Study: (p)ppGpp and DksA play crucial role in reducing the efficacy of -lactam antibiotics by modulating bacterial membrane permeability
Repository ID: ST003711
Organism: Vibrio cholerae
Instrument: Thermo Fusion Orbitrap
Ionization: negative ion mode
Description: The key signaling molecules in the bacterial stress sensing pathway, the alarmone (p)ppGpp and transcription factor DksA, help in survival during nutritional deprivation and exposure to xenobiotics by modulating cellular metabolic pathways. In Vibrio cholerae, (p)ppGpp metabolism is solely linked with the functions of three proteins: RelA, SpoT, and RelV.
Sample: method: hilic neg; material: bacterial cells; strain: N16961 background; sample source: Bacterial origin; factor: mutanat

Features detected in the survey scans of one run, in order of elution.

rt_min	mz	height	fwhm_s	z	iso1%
4.93	661.1085	4.6e3	9	-	-
4.96	541.8563	3.5e4	20	-	-
4.96	749.0185	3.0e4	16	1	31
4.96	412.0912	2.6e4	18	-	-
4.96	414.0881	1.8e4	18	-	-
4.96	507.8768	1.8e4	21	-	-
4.96	898.8809	1.7e4	16	-	-
4.96	824.9485	1.7e4	14	-	-
4.96	132.9000	1.6e4	18	-	-
4.96	617.7863	1.3e4	21	-	-
4.96	478.0387	8.4e3	16	-	-
4.96	601.8119	7.2e3	18	-	-
4.96	117.0078	7.1e3	9	-	-
4.96	958.1771	6.9e3	11	-	-
4.99	474.0438	3.5e4	13	-	-
4.99	613.7918	1.2e4	20	-	-
4.99	525.8823	1.2e4	18	-	-
4.99	822.9515	1.1e4	12	-	-
4.99	974.8114	1.0e4	12	-	-
4.99	675.7446	9.6e3	21	-	-
4.99	523.8852	9.4e3	14	-	-
4.99	453.9467	6.8e3	14	-	-
4.99	823.6102	5.5e3	20	-	-
5.02	157.1233	5.4e4	84	-	-
5.02	190.9519	4.8e4	14	-	-
5.02	273.0021	3.4e4	11	-	-
5.02	277.8610	3.4e4	13	-	-
5.02	228.9079	3.0e4	9	-	-
5.02	279.8581	2.4e4	16	-	-
5.02	547.9761	1.9e4	11	-	-
5.02	549.9736	1.9e4	11	-	-
5.02	376.7731	1.0e4	11	-	-
5.02	235.9186	8.8e3	13	-	-
5.02	243.0278	8.6e3	29	-	-
5.02	281.8553	8.6e3	11	-	-
5.02	587.9295	7.3e3	9	-	-
5.02	117.0345	7.3e3	14	-	-
5.02	288.8638	6.6e3	14	-	-
5.02	176.9750	6.5e3	11	-	-
5.02	302.0070	5.7e3	13	-	-
5.05	338.1095	4.0e4	9	-	-
5.05	174.9779	2.3e4	16	-	-
5.05	192.9488	1.6e4	14	-	-
5.05	302.8405	1.5e4	11	-	-
5.05	304.8377	1.5e4	9	-	-
5.05	201.1245	1.3e4	11	-	-
5.05	257.0280	1.3e4	13	-	-
5.05	241.8842	9.9e3	11	-	-
5.05	765.6510	9.7e3	21	-	-
5.05	286.8666	9.6e3	9	-	-
5.05	217.9709	9.4e3	13	-	-
5.05	238.9367	8.9e3	13	-	-
5.05	454.7002	8.8e3	9	-	-
5.05	338.8171	8.3e3	14	-	-
5.05	340.8143	7.5e3	11	-	-
5.05	179.8418	7.5e3	32	-	-
5.05	264.8847	7.2e3	11	-	-
5.05	243.8813	7.1e3	11	-	-
5.05	216.9447	6.7e3	14	-	-
5.08	452.7029	1.2e4	7	-	-
5.08	274.1411	1.2e4	13	-	-
5.08	284.0831	7.3e3	20	-	-
5.08	201.9970	7.2e3	9	-	-
5.11	330.6999	4.4e4	23	-	-
5.11	406.6296	2.7e4	22	-	-
5.11	106.0409	1.4e4	75	-	-
5.11	688.3835	1.2e4	22	-	-
5.11	300.7490	9.3e3	27	-	-
5.11	486.5543	9.2e3	25	-	-
5.11	676.4041	6.3e3	16	-	-
5.11	766.3109	6.3e3	12	-	-
5.11	719.4874	6.2e3	7	-	-
5.11	115.9205	5.8e3	22	-	-
5.11	276.8248	5.1e3	11	-	-
5.14	155.0016	4.7e4	224	-	-
5.14	316.7230	4.0e4	30	-	-
5.14	135.9208	3.2e4	30	-	-
5.14	540.5177	1.7e4	18	-	-
5.14	632.4220	1.3e4	16	-	-
5.14	538.5208	1.2e4	23	-	-
5.14	261.8925	1.2e4	20	-	-
5.14	560.4866	9.1e3	25	-	-
5.14	263.8897	8.2e3	25	-	-
5.14	359.7161	7.9e3	25	-	-
5.14	253.8269	6.4e3	14	-	-
5.14	268.7934	6.0e3	25	-	-
5.14	325.1156	5.3e3	9	-	-
5.14	187.8610	4.7e3	23	-	-
5.17	120.9276	1.4e4	48	-	-
5.17	219.8455	1.0e4	18	-	-
5.17	290.8405	1.0e4	27	-	-
5.17	188.9717	7.9e3	45	-	-
5.17	116.0796	6.1e3	21	-	-
5.17	299.8663	6.0e3	16	-	-
5.17	156.0665	5.4e3	18	-	-
5.17	678.4308	4.6e3	7	-	-
5.20	118.9306	5.4e4	46	-	-
5.20	119.9468	2.8e4	29	-	-
5.20	160.8435	1.3e4	38	-	-
5.20	690.3806	1.3e4	22	-	-
5.20	173.0567	1.2e4	14	-	-
5.20	298.1773	1.0e4	23	-	-
5.20	208.9346	8.5e3	22	-	-
5.20	300.8694	8.4e3	21	-	-
5.20	112.0232	6.0e3	68	-	-
5.20	183.1026	5.2e3	36	-	-
5.20	210.9315	5.1e3	25	-	-
5.20	780.2876	4.9e3	14	-	-
5.20	151.0399	4.6e3	16	-	-
5.23	164.8393	5.4e4	14	-	-
5.23	482.5595	3.7e4	20	-	-
5.23	259.8163	3.4e4	18	-	-
5.23	408.6269	3.1e4	22	-	-
5.23	336.6915	2.7e4	29	-	-
5.23	480.5623	2.6e4	25	-	-
5.23	222.9681	2.5e4	18	-	-
5.23	305.0475	2.5e4	11	-	-
5.23	314.7259	2.5e4	30	-	-
5.23	484.5567	2.1e4	23	-	-
5.23	466.5849	2.0e4	16	-	-
5.23	164.8377	2.0e4	11	-	-
5.23	558.4895	1.9e4	20	-	-
5.23	158.8466	1.9e4	34	-	-
5.23	166.8364	1.9e4	7	-	-
5.23	166.8348	1.8e4	14	-	-
5.23	392.6524	1.6e4	22	-	-
5.23	464.5873	1.6e4	18	-	-
5.23	554.4948	1.6e4	22	-	-
5.23	614.4509	1.5e4	20	-	-
5.23	404.6324	1.5e4	18	-	-
5.23	542.5152	1.3e4	22	-	-
5.23	121.9439	1.1e4	29	-	-
5.23	708.3520	1.1e4	23	-	-
5.23	616.4480	1.1e4	20	-	-
5.23	986.1114	1.0e4	21	-	-
5.23	155.9110	1.0e4	18	-	-
5.23	340.0723	9.6e3	9	-	-
5.23	990.1059	9.2e3	18	-	-
5.23	628.4277	9.0e3	20	-	-
5.23	128.8920	8.9e3	13	-	-
5.23	172.8425	8.8e3	16	-	-
5.23	154.8686	8.5e3	50	-	-
5.23	672.4109	8.4e3	25	-	-
5.23	618.4454	8.2e3	18	-	-
5.23	338.6890	8.2e3	23	-	-
5.23	359.1940	8.1e3	7	-	-
5.23	394.6500	8.0e3	25	-	-
5.23	168.8575	8.0e3	28	-	-
5.23	144.8695	7.9e3	18	-	-
5.23	221.8426	7.9e3	14	-	-
5.23	764.3134	7.6e3	14	-	-
5.23	202.9604	7.4e3	43	-	-
5.23	686.3873	7.3e3	30	-	-
5.23	702.3600	7.3e3	16	-	-
5.23	544.5128	7.3e3	18	-	-
5.23	612.4544	7.2e3	22	-	-
5.23	388.6581	7.0e3	18	-	-
5.23	984.1143	6.8e3	11	-	-
5.23	219.8554	6.7e3	30	-	-
5.23	141.0556	6.3e3	20	-	-
5.23	173.0042	5.9e3	25	-	-
5.23	762.3171	5.8e3	13	-	-
5.23	412.6216	5.8e3	16	-	-
5.23	302.7462	5.7e3	25	-	-
5.23	213.1497	5.4e3	41	-	-
5.23	258.8193	5.1e3	14	-	-
5.23	298.7520	4.9e3	25	-	-
5.23	502.6567	4.9e3	14	-	-
5.23	194.9059	4.8e3	21	-	-
5.26	220.9710	5.4e4	20	-	-
5.26	258.1461	4.1e4	11	-	-
5.26	155.8655	3.8e4	50	-	-
5.26	227.1402	3.0e4	14	-	-
5.26	171.0298	1.9e4	9	-	-
5.26	410.6242	1.8e4	20	-	-
5.26	630.4249	1.6e4	18	-	-
5.26	102.9567	1.5e4	36	-	-
5.26	704.3574	1.3e4	18	-	-
5.26	208.9858	1.2e4	13	-	-
5.26	468.5824	1.1e4	22	-	-
5.26	988.1088	1.0e4	16	-	-
5.26	213.8798	9.8e3	18	-	-
5.26	692.3781	9.6e3	29	-	-
5.26	146.9658	8.9e3	25	-	-
5.26	478.5651	8.6e3	18	-	-
5.26	674.4072	7.7e3	25	-	-
5.26	104.9537	6.4e3	25	-	-
5.26	157.8626	6.4e3	53	-	-
5.26	292.8379	5.8e3	34	-	-
5.26	972.1347	5.8e3	16	-	-
5.26	470.5802	5.3e3	14	-	-
5.26	520.5546	4.7e3	21	-	-
5.29	358.1986	3.7e4	16	-	-
5.29	247.0405	2.0e4	16	-	-
5.29	246.0209	1.6e4	12	-	-
5.29	706.3548	1.5e4	22	-	-
5.29	209.0667	1.1e4	16	-	-
5.29	159.0298	9.4e3	23	-	-
5.29	347.0766	9.1e3	7	-	-
5.29	598.4780	9.1e3	23	-	-
5.29	634.4195	6.7e3	23	-	-
5.29	221.8524	6.7e3	23	-	-
5.29	156.8657	6.7e3	25	-	-
5.29	177.8447	6.5e3	34	-	-
5.29	213.1245	5.0e3	14	-	-
5.29	596.4825	4.7e3	16	-	-
5.32	221.9764	3.2e4	12	-	-
5.32	206.0024	1.4e4	12	-	-
5.32	232.0052	1.3e4	12	-	-
5.32	311.1000	9.9e3	9	-	-
5.32	388.6641	9.8e3	27	-	-
5.32	223.9735	9.5e3	12	-	-
5.32	372.2143	9.2e3	14	-	-
5.32	337.0905	8.7e3	14	-	-
5.32	360.7992	5.9e3	9	-	-
5.32	201.9970	5.8e3	7	-	-
5.32	220.9602	5.2e3	13	-	-
5.32	241.1810	5.1e3	25	-	-
5.32	233.0214	5.1e3	9	-	-
5.35	228.9079	1.5e4	12	-	-
5.35	378.7703	1.2e4	11	-	-
5.35	526.6357	8.6e3	12	-	-
5.35	130.9573	8.5e3	57	-	-
5.35	528.6331	8.3e3	7	-	-
5.35	510.6615	7.1e3	9	-	-
5.35	159.0661	7.1e3	27	-	-
5.35	376.7731	6.6e3	11	-	-
5.35	436.7290	6.0e3	9	-	-
5.35	472.6067	5.2e3	21	-	-
5.35	512.6587	5.1e3	7	-	-
5.35	110.0358	5.0e3	57	-	-
5.35	602.5660	4.9e3	7	-	-
5.38	201.8021	2.6e4	36	-	-
5.38	477.1728	2.6e4	12	1	21
5.38	143.9155	1.1e4	48	-	-
5.38	137.9178	1.1e4	30	-	-
5.38	238.9367	7.8e3	7	-	-
5.38	211.0014	6.5e3	12	-	-
5.38	178.9429	6.4e3	45	-	-
5.38	202.0263	6.3e3	50	-	-
5.38	288.1567	6.1e3	16	-	-
5.38	522.5504	5.6e3	21	-	-
5.41	91.0035	2.7e4	59	-	-
5.41	193.8155	1.4e4	20	-	-
5.41	314.7311	1.3e4	30	-	-
5.41	402.1175	1.2e4	9	-	-
5.41	372.6897	7.7e3	27	-	-
5.41	272.8744	6.3e3	46	-	-
5.41	374.6870	5.4e3	16	-	-
5.44	187.1088	1.9e4	11	-	-
5.44	238.8011	9.5e3	29	-	-
5.44	499.6499	7.6e3	14	-	-
5.44	191.0561	6.3e3	41	-	-
5.44	501.1594	6.2e3	23	-	-
5.44	412.7083	4.6e3	21	-	-
5.47	202.9874	5.0e4	52	-	-
5.47	500.6578	2.4e4	11	-	-
5.47	219.9785	1.3e4	9	-	-
5.47	312.7338	1.1e4	34	-	-
5.47	168.9141	1.0e4	30	-	-
5.47	282.8089	9.1e3	32	-	-
5.47	280.8118	7.9e3	44	-	-
5.47	298.7569	7.5e3	28	-	-
5.47	390.6615	7.2e3	25	-	-
5.47	509.6629	6.6e3	16	-	-
5.47	446.6222	6.1e3	16	-	-
5.47	386.6664	5.7e3	23	-	-
5.47	296.7598	5.7e3	20	-	-
5.47	152.9365	5.3e3	18	-	-
5.49	326.1095	2.9e4	9	-	-
5.49	111.0086	1.9e4	18	-	-
5.49	244.0230	1.2e4	9	-	-
5.49	244.1304	1.1e4	14	-	-
5.49	316.7283	8.4e3	28	-	-
5.49	108.0215	8.0e3	20	-	-
5.49	194.9556	7.5e3	48	-	-
5.49	324.9138	6.7e3	52	-	-
5.49	204.0046	6.5e3	7	-	-
5.49	420.2507	6.1e3	71	-	-
5.49	474.2216	5.7e3	55	-	-
5.49	95.0249	5.3e3	66	-	-
5.52	242.0519	2.5e4	11	-	-
5.52	161.0454	2.5e4	16	-	-
5.52	214.0488	2.3e4	11	-	-
5.52	190.0043	1.5e4	7	-	-
5.52	91.0551	1.5e4	12	-	-
5.52	200.0330	1.1e4	9	-	-
5.52	225.0617	1.1e4	14	-	-
5.52	314.8850	7.6e3	44	-	-
5.52	198.0748	7.0e3	7	-	-
5.52	220.9960	6.7e3	43	-	-
5.52	207.0510	5.5e3	16	-	-
5.52	123.0086	5.1e3	41	-	-
5.55	958.5185	5.1e4	9	2	100
5.55	924.4868	2.8e4	9	2	106
5.55	468.8382	2.5e4	12	-	-
5.55	113.0243	2.5e4	14	-	-
5.55	466.8411	2.5e4	12	-	-
5.55	181.0505	1.6e4	12	-	-
5.55	239.0774	1.6e4	14	-	-
5.55	216.0514	1.5e4	23	-	-
5.55	490.8857	1.3e4	11	-	-
5.55	966.5153	1.3e4	7	2	95
5.55	542.7711	1.3e4	12	-	-
5.55	143.9784	1.3e4	57	-	-
5.55	923.5019	1.2e4	9	-	-
5.55	360.1302	1.2e4	9	-	-
5.55	255.9963	1.1e4	7	-	-
5.55	190.0370	1.0e4	28	-	-
5.55	616.7037	8.3e3	9	-	-
5.55	888.9686	8.2e3	7	-	-
5.55	264.0281	8.2e3	7	-	-
5.55	169.8770	7.8e3	30	-	-
5.55	396.9031	7.4e3	9	-	-
5.55	245.0907	6.8e3	7	-	-
5.55	526.7970	6.6e3	9	-	-
5.55	528.7943	5.4e3	7	-	-
5.58	343.0204	4.3e4	12	1	11
5.58	392.9086	3.5e4	12	-	-
5.58	253.9993	3.4e4	11	-	-
5.58	394.9057	2.9e4	12	-	-
5.58	344.1829	2.8e4	12	-	-
5.58	278.0438	2.6e4	9	-	-
5.58	232.9755	2.5e4	64	-	-
5.58	303.0020	2.3e4	11	-	-
5.58	143.0348	1.8e4	14	-	-
5.58	440.9974	1.5e4	11	-	-
5.58	99.0085	1.4e4	16	-	-
5.58	376.9346	1.2e4	11	-	-
5.58	152.9957	1.1e4	9	-	-
5.58	544.7681	1.0e4	11	-	-
5.58	327.9319	8.3e3	9	-	-
5.58	218.0225	7.6e3	7	-	-
5.58	514.9301	7.5e3	11	-	-
5.58	213.0171	7.4e3	14	-	-
5.58	474.9115	6.9e3	9	-	-
5.58	218.9598	6.6e3	27	-	-
5.58	306.8535	6.4e3	32	-	-
5.58	566.8156	6.1e3	9	-	-
5.58	151.0400	6.0e3	39	-	-
5.58	171.0063	5.5e3	11	-	-
5.58	230.9235	5.4e3	34	-	-
5.58	153.0304	5.1e3	43	-	-
5.58	304.9990	5.0e3	9	-	-
5.61	529.0499	3.2e4	9	-	-
5.61	416.9530	2.2e4	11	-	-
5.61	491.0940	1.8e4	9	-	-
5.61	602.9826	1.7e4	9	-	-
5.61	327.0465	1.3e4	11	-	-
5.61	450.8672	1.2e4	9	-	-
5.61	329.0047	1.2e4	9	-	-
5.61	540.7740	1.2e4	11	-	-
5.61	676.9148	8.9e3	7	-	-
5.61	345.9949	8.5e3	9	-	-
5.61	169.0869	7.4e3	27	-	-
5.61	604.9798	7.0e3	7	-	-
5.61	618.7007	6.8e3	9	-	-
5.61	564.8181	6.3e3	7	-	-
5.61	244.9954	4.9e3	7	-	-
5.61	600.7299	4.7e3	9	-	-
5.64	227.9369	3.9e4	12	-	-
5.64	165.0192	3.5e4	21	-	-
5.64	429.0208	1.6e4	7	-	-
5.64	466.9766	1.6e4	7	-	-
5.64	406.7653	1.2e4	11	-	-
5.64	332.8328	1.2e4	11	-	-
5.64	540.9094	1.1e4	7	-	-
5.64	212.0331	1.1e4	7	-	-
5.64	280.9474	1.0e4	12	-	-
5.64	418.9503	9.8e3	11	-	-
5.64	378.9316	9.1e3	11	-	-
5.64	240.9290	8.9e3	11	-	-
5.64	218.9468	8.9e3	11	-	-
5.64	492.8827	8.5e3	11	-	-
5.64	415.2202	7.6e3	27	-	-
5.64	123.0279	6.5e3	52	-	-
5.64	408.7625	4.9e3	7	-	-
5.64	425.0237	4.8e3	7	-	-
5.67	234.9759	4.2e4	52	-	-
5.67	256.9029	3.1e4	11	-	-
5.67	182.9701	2.4e4	11	-	-
5.67	330.8356	1.5e4	11	-	-
5.67	187.0975	1.3e4	34	-	-
5.67	258.9001	1.2e4	11	-	-
5.67	187.0098	1.2e4	50	-	-
5.67	214.9600	8.0e3	11	-	-
5.67	314.8615	7.0e3	9	-	-
5.67	228.9370	5.7e3	7	-	-
5.70	201.0255	4.8e4	50	1	7
5.70	236.9714	1.7e4	59	-	-
5.70	176.8433	8.6e3	30	-	-
5.70	360.8226	8.3e3	27	-	-
5.70	240.9524	8.1e3	39	-	-
5.70	169.8770	7.4e3	27	-	-
5.70	370.8515	7.1e3	39	-	-
5.70	480.6978	6.6e3	9	-	-
5.70	173.1182	5.6e3	66	-	-
5.70	270.2158	5.3e3	46	-	-
5.70	93.0092	4.8e3	61	-	-
5.73	192.9586	1.8e4	52	-	-
